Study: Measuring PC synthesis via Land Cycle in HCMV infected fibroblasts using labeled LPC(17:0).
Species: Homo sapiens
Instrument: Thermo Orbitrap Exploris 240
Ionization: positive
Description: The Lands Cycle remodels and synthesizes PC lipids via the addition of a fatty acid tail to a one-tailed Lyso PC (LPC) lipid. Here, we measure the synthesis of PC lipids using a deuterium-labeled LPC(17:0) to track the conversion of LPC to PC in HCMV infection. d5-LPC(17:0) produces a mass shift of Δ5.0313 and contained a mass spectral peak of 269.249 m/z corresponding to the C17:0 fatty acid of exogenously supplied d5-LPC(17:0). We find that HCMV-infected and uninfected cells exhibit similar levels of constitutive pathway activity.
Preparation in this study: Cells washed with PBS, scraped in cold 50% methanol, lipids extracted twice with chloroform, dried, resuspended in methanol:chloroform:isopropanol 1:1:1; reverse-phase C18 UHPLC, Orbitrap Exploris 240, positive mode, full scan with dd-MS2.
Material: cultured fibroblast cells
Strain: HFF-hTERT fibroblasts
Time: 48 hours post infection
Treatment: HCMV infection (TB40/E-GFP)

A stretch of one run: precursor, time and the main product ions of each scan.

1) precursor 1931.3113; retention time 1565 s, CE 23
strong (>30%): 190.2992 249.9081 254.6134 325.3770 604.9177 648.2197 727.9558 779.2629 866.3810 1375.9508

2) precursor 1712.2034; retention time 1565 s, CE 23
strong (>30%): 161.2641 208.7045 238.0597 330.5879 541.9955 558.9346 572.3052 863.0943 1007.2476 1471.7783

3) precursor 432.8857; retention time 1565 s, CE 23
strong (>30%): 51.0608 119.9601 340.9760 363.0301 418.3499

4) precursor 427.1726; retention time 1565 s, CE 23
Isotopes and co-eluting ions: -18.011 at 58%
strong (>30%): 427.1724
medium (5-30%): 122.0277 141.9877 143.1340 190.2212 313.0139 406.1053

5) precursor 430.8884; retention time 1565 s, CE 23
strong (>30%): 103.8592 146.9121 246.2507 361.0259

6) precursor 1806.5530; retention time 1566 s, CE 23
strong (>30%): 188.4578 201.6781 227.1769 233.5066 270.5845 339.8229 353.3747 401.5568 461.9238 516.4302 549.9248 679.7211

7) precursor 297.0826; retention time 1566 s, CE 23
strong (>30%): 51.3910 52.7872 61.7399 62.9518 77.5092 82.5310 83.8180 145.8240

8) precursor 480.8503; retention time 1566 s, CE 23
strong (>30%): 60.2840 72.4165 72.8777 111.3333 196.7095 223.7143 350.8925

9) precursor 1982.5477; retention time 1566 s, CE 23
strong (>30%): 181.8288 190.0490 200.1164 200.7643 213.5777 219.0107 221.2240 240.8057 309.7478 382.0722 477.9266 580.4007 1581.7095 1978.4425

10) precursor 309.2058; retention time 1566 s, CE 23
strong (>30%): 78.0855 101.0668 115.0407 147.8662

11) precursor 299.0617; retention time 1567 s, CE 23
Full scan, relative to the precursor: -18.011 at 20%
strong (>30%): 82.9073 182.1524 258.7659 299.0608

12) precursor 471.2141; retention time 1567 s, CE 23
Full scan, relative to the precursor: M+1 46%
strong (>30%): 415.1682 471.2139
medium (5-30%): 116.0055 252.9568 270.2746 279.6911 282.8598

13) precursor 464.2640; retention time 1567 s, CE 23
strong (>30%): 65.8928 116.8426 199.2381 273.0282 430.5217 437.2012 441.0486

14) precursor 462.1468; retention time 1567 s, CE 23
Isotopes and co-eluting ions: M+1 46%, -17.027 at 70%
strong (>30%): 162.0343 207.9629 303.8003 399.4868

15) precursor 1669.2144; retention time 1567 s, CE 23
strong (>30%): 251.3148 280.5741 393.0331 624.7323 1489.1537

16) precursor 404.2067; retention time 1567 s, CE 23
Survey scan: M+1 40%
strong (>30%): 80.0992 81.8751 135.1039 256.1959 398.2819

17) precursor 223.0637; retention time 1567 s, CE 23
strong (>30%): 223.0634
medium (5-30%): 72.0564 111.9325 170.1049 202.0657 208.1078

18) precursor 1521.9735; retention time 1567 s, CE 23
strong (>30%): 1521.9688
medium (5-30%): 160.0647 182.6318 229.8641 255.7592 483.4032 752.0987

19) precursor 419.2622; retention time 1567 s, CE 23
strong (>30%): 99.0613 100.0394 102.9722 142.0839 267.9162

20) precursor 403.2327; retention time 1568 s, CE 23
strong (>30%): 83.9918 183.9236 205.0237 305.2179 396.4851

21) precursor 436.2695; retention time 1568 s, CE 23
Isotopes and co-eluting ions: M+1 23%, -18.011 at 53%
strong (>30%): 76.4799 84.6084 96.6991 100.8261 136.9630 150.6769 274.4897 291.5123

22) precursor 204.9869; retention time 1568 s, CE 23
strong (>30%): 204.9868
medium (5-30%): 72.9964 88.9783 182.0313 183.0408

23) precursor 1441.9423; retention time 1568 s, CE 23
strong (>30%): 231.2180 249.0319 256.0419 624.6194 649.6797 697.2303 1011.5800 1338.3517 1390.1876

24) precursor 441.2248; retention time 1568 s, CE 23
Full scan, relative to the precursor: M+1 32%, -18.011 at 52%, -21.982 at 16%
strong (>30%): 441.2246
weak (<5%): 278.1029 314.0385 349.1188 402.4110 433.8065

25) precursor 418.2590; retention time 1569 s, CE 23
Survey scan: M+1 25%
strong (>30%): 56.9054 57.5058 58.2598 63.4331 64.4767 68.3395 74.4838 81.6194 107.7703 129.9654 147.3913 159.3235

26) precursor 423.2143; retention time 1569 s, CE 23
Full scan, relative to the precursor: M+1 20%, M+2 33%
strong (>30%): 423.2141
medium (5-30%): 87.8745 129.1259 366.9127 405.9038

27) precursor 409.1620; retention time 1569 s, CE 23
strong (>30%): 202.0657 409.1620
medium (5-30%): 91.0933 107.9976 290.1280

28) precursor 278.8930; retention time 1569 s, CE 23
strong (>30%): 69.9772 74.0961 80.9477 115.8758 141.0266 196.1742

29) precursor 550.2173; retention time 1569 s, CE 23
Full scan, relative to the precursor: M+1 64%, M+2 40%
strong (>30%): 65.0371 70.9351 76.0248 84.0548 125.9706 140.0445 152.0916 205.7863 279.1719 443.4934 536.4235

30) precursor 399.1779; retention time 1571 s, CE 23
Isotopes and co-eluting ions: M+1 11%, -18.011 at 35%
strong (>30%): 399.1776
weak (<5%): 163.9996 199.0745 351.8049

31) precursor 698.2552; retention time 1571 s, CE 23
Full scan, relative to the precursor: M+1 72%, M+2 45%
strong (>30%): 160.2055 167.0557 221.0841 239.0953 281.0507 295.1032 299.0610 345.2352 369.1219 402.1028
medium (5-30%): 218.0061

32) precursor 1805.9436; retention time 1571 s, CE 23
strong (>30%): 202.0887 240.3154 244.9606 289.6563 293.6334 308.5914 335.9495 542.0616 1121.0380 1566.5139

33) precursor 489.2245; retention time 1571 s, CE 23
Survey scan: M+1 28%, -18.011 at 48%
strong (>30%): 489.2244
medium (5-30%): 91.9469 235.0477 279.1693 400.9824

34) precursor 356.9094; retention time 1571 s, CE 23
strong (>30%): 60.9784 162.2036

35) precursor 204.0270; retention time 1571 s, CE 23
strong (>30%): 204.0270
medium (5-30%): 45.9131 52.0282 103.8504 143.9503 149.1908 182.0134

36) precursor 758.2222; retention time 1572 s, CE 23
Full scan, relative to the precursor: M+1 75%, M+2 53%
strong (>30%): 299.0617 355.0703 415.0358 429.0888 503.1061
medium (5-30%): 149.0450 167.0558 221.0843 225.0424 239.0952 281.0507 295.1029 341.0181 359.0282

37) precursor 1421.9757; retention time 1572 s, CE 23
strong (>30%): 1421.9706
medium (5-30%): 346.7159 390.0147 499.5847 1030.1217

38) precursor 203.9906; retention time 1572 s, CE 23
strong (>30%): 203.9907
medium (5-30%): 45.9867 49.0717 121.0264 128.0392

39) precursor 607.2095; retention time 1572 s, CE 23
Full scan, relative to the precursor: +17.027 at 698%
strong (>30%): 203.0849
medium (5-30%): 75.0823 155.1306 273.2712

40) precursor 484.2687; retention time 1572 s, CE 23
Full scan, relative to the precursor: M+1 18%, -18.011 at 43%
strong (>30%): 133.0290 211.1720 312.8163

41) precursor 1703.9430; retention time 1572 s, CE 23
strong (>30%): 193.4912 202.0658 214.1674 220.3304 536.5793 808.0487 991.5802 1374.5747 1499.2734

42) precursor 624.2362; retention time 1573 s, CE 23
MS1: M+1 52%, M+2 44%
strong (>30%): 83.1049 222.7705 227.0694 238.2643 239.0946 295.1030 334.8793 369.1229 621.0434

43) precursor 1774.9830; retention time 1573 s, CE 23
strong (>30%): 181.9245 203.6090 225.9366 1125.6139 1137.0718 1571.4515

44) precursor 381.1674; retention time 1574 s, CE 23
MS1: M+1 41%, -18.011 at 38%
strong (>30%): 381.1667
medium (5-30%): 56.4725 61.2186 77.4432 77.5649 86.4283 97.2135 120.3933 121.3228 235.3326

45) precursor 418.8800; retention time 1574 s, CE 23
strong (>30%): 50.1381 54.2091 60.1085 60.7019 82.5820 87.9949 89.5462 94.3010 96.3318 98.6013 103.8012 110.3534 201.4072 256.3617

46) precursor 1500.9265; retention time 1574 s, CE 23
strong (>30%): 159.9455 249.1255 257.0345 279.0366 337.0464 380.7659 383.0205 443.0086 614.3887

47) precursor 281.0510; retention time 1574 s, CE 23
strong (>30%): 270.8280 281.0511

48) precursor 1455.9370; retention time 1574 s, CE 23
strong (>30%): 162.2109 202.0657 269.1251 621.7426 633.0892

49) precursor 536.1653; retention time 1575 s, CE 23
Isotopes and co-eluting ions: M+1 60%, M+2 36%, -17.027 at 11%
strong (>30%): 299.0623 415.0371 503.1080
medium (5-30%): 73.9943 167.0558 279.1160 281.0509 286.1357 293.0250

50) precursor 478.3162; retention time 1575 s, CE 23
strong (>30%): 63.9161 107.9680 323.2119 353.0771

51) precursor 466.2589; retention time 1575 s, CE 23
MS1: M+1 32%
strong (>30%): 69.0361 78.0763 167.0021 398.9579

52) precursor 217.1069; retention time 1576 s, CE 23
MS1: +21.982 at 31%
strong (>30%): 217.1064
medium (5-30%): 68.9178 121.9988

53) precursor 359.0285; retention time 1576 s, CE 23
strong (>30%): 63.0427 95.0158 160.1936 266.7982

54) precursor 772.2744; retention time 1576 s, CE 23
strong (>30%): 113.0103 122.8429 270.2000 410.4989

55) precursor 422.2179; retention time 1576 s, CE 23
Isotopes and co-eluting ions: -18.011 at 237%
strong (>30%): 51.8796 70.3176 76.4389 81.6076 83.2990 84.5903 94.4949 102.9820 164.5610 181.7228 194.7384 202.0890 218.4472 303.7816

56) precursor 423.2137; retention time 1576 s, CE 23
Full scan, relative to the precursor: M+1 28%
strong (>30%): 56.5707 67.3630 69.1603 90.5643 245.2638 277.6068 335.5393

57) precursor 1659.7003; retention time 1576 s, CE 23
strong (>30%): 171.5595 173.3277 173.9211 179.4046 220.5605 553.3342 554.1861

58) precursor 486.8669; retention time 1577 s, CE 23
strong (>30%): 63.4488 70.4274 91.1668 94.5819 167.2628 245.0668 256.7468 337.4488

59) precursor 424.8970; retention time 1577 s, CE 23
strong (>30%): 55.9903 98.0504 201.2091 210.1993 224.8933

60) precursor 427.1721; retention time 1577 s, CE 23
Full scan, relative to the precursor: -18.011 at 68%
strong (>30%): 427.1714
medium (5-30%): 51.0082 71.0134 399.4237

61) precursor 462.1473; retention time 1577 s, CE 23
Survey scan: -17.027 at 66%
strong (>30%): 50.9722 84.0825 184.1806 329.0970 418.0604

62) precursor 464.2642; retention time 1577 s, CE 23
strong (>30%): 54.0106 138.0784 257.7369 337.9143 351.0785

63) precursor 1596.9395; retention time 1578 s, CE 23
strong (>30%): 390.5198 444.4840 509.8035 538.6976 560.7391 814.9672 903.0992 907.9786 1121.2976 1175.0034 1181.1403 1222.3459 1254.4634 1409.4700

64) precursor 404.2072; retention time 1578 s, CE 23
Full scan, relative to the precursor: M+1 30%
strong (>30%): 51.7943 56.4233 57.2182 60.2026 83.1571 103.5634 112.1855 120.8159 123.6518 183.5900 203.4065 253.8053

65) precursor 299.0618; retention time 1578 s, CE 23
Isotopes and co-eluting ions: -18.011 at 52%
strong (>30%): 97.0279 139.9994 148.0414 160.1595 225.1269 265.0412 299.0620

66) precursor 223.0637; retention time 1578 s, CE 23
strong (>30%): 223.0637
medium (5-30%): 102.0841 138.0404

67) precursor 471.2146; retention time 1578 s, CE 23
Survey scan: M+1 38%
strong (>30%): 471.2153
medium (5-30%): 79.9503 93.9306 99.9281 136.1598 146.0076 336.9938 432.1998 432.7299

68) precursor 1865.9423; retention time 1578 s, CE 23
strong (>30%): 150.4396 182.8207 218.2092 226.0106 227.4998 398.4547 463.8833 1455.0815 1514.4158 1802.0160

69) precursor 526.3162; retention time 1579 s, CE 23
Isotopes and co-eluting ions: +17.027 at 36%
strong (>30%): 75.9704 111.5333 116.2640 301.4069

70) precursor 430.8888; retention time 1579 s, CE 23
strong (>30%): 72.0510 360.0303 361.0264
medium (5-30%): 279.9377

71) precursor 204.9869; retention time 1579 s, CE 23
strong (>30%): 204.9870
medium (5-30%): 88.9781 174.2097 176.9931

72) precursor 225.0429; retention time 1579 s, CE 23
strong (>30%): 225.0425
medium (5-30%): 154.8609 221.0406

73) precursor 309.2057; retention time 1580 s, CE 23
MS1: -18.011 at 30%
strong (>30%): 64.5994 78.1569 90.0105 92.5056 96.8109 117.8270 213.2492

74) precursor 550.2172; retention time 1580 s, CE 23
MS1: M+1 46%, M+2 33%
strong (>30%): 87.5992 107.2561 143.7261 148.3111 265.8481 456.6850

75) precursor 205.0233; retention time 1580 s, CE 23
strong (>30%): 205.0232
medium (5-30%): 88.9782 123.0677

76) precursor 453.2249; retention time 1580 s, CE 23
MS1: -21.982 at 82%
strong (>30%): 453.2227
medium (5-30%): 131.0078 161.9834 198.8467 200.7867 245.7565 289.0508 370.7103 388.8087 443.2341

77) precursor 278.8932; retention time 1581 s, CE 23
strong (>30%): 70.0597 202.8448 218.7931

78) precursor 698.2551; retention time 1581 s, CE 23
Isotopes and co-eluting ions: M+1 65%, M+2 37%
strong (>30%): 168.0812 221.0847 239.0951 295.1039 369.1222 516.9860 609.5009 655.1486

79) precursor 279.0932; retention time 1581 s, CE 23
strong (>30%): 279.0928
medium (5-30%): 63.8923 64.0958 66.8799 136.0676 177.8300

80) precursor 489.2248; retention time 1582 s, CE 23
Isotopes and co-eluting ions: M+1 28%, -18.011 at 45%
strong (>30%): 489.2254
medium (5-30%): 418.9951
weak (<5%): 91.0489 106.8820 129.0370 166.1749 270.0482 414.6763

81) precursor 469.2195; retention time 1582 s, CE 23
strong (>30%): 469.2203
medium (5-30%): 69.1144 78.2229 100.4478 202.0657 230.4032 377.5060

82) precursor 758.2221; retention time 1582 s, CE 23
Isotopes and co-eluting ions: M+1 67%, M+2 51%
strong (>30%): 299.0617 355.0699 359.0282 415.0364 429.0885 503.1076
medium (5-30%): 149.0451 167.0555 202.0655 221.0849 239.0952 281.0511 295.1032 341.0193

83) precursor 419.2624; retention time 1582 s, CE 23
strong (>30%): 59.0845 96.9624 253.1305 307.1082 352.7832

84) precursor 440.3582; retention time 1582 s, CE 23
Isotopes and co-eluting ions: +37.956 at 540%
strong (>30%): 67.9458 75.0631 85.0091 103.1213 127.9892 323.8699 421.8145

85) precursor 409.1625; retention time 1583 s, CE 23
strong (>30%): 409.1622
medium (5-30%): 89.0421 146.1575 338.0002

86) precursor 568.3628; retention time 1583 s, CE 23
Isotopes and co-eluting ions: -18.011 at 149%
strong (>30%): 110.8954 206.1811 306.7674 521.7986

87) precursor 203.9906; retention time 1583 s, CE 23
strong (>30%): 203.9907
medium (5-30%): 49.0797 88.9781 177.0814

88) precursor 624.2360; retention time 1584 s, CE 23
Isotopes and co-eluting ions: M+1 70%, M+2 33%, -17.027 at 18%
strong (>30%): 88.9782 142.1846 186.8325 369.1229 389.1182 560.3245

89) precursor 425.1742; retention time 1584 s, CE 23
strong (>30%): 425.1751
medium (5-30%): 52.9370 52.9385 64.8886 67.0851 100.0237 144.0611 146.0524 169.1632 171.1817 236.9387 305.7400

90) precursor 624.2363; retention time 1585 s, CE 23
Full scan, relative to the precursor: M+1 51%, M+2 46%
strong (>30%): 163.1693 165.9146 237.1514 349.4259 465.5051 510.8924 518.1158 550.6530 575.7333 602.6639

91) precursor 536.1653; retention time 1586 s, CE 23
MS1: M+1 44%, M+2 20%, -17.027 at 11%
strong (>30%): 281.0511 299.0612 415.0365
medium (5-30%): 81.9804 101.0382 142.0328 287.7838 297.7511 328.0775 443.8543
